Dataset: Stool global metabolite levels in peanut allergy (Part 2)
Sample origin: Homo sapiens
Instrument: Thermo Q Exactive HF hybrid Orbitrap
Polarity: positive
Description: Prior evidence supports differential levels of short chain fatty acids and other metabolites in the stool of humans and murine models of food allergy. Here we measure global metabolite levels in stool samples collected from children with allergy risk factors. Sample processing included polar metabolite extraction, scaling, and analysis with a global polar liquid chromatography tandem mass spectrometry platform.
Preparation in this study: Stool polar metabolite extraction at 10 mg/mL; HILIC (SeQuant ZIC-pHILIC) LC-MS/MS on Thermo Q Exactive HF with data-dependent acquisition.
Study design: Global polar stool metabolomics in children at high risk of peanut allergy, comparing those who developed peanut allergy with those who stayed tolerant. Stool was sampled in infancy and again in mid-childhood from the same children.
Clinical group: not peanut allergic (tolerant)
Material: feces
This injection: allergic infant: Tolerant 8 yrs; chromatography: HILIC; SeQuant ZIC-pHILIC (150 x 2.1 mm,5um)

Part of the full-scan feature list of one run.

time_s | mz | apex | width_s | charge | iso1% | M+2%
230 | 304.1668 | 1.3e5 | 52 | - | - | -
231 | 244.0970 | 6.7e5 | 20 | - | - | -
231 | 246.1706 | 5.1e5 | 40 | 1 | 18 | -
231 | 206.0849 | 5.1e5 | 29 | - | - | -
231 | 236.0925 | 2.3e5 | 16 | - | - | -
231 | 364.2676 | 1.6e5 | 45 | - | - | -
231 | 264.0859 | 1.6e5 | 18 | - | - | -
231 | 364.2711 | 1.5e5 | 26 | - | - | -
231 | 240.1417 | 1.5e5 | 35 | - | - | -
231 | 265.1555 | 1.5e5 | 11 | - | - | -
231 | 185.1175 | 1.3e5 | 59 | - | - | -
231 | 241.1180 | 1.3e5 | 20 | - | - | -
231 | 164.1074 | 1.3e5 | 20 | - | - | -
233 | 252.1336 | 2.7e5 | 17 | - | - | -
233 | 152.0169 | 2.2e5 | 10 | - | - | -
233 | 239.0738 | 1.7e5 | 40 | - | - | -
233 | 264.1337 | 1.4e5 | 56 | - | - | -
233 | 372.2209 | 1.4e5 | 34 | - | - | -
234 | 309.0873 | 6.8e5 | 21 | 1 | 20 | -
234 | 305.1868 | 6.3e5 | 15 | - | - | -
234 | 342.1560 | 4.8e5 | 29 | - | - | -
234 | 170.0750 | 4.7e5 | 14 | - | - | -
234 | 219.1131 | 3.8e5 | 17 | - | - | -
234 | 225.0873 | 2.9e5 | 19 | - | - | -
234 | 240.1232 | 2.8e5 | 21 | - | - | -
234 | 237.1233 | 2.6e5 | 25 | - | - | -
234 | 470.2270 | 2.4e5 | 35 | 1 | 32 | -
234 | 166.0866 | 2.3e5 | 71 | - | - | -
234 | 323.1586 | 2.1e5 | 97 | - | - | -
234 | 265.1194 | 2.0e5 | 40 | - | - | -
234 | 264.0876 | 1.9e5 | 21 | - | - | -
234 | 103.0871 | 1.8e5 | 10 | - | - | -
234 | 163.0427 | 1.7e5 | 17 | - | - | -
234 | 301.1196 | 1.6e5 | 26 | - | - | -
234 | 198.0529 | 1.6e5 | 15 | - | - | -
235 | 246.1696 | 5.5e5 | 31 | - | - | -
235 | 272.0838 | 4.5e5 | 23 | - | - | -
235 | 323.1614 | 2.7e5 | 85 | - | - | -
235 | 236.0912 | 2.6e5 | 24 | - | - | -
235 | 277.1746 | 2.3e5 | 58 | - | - | -
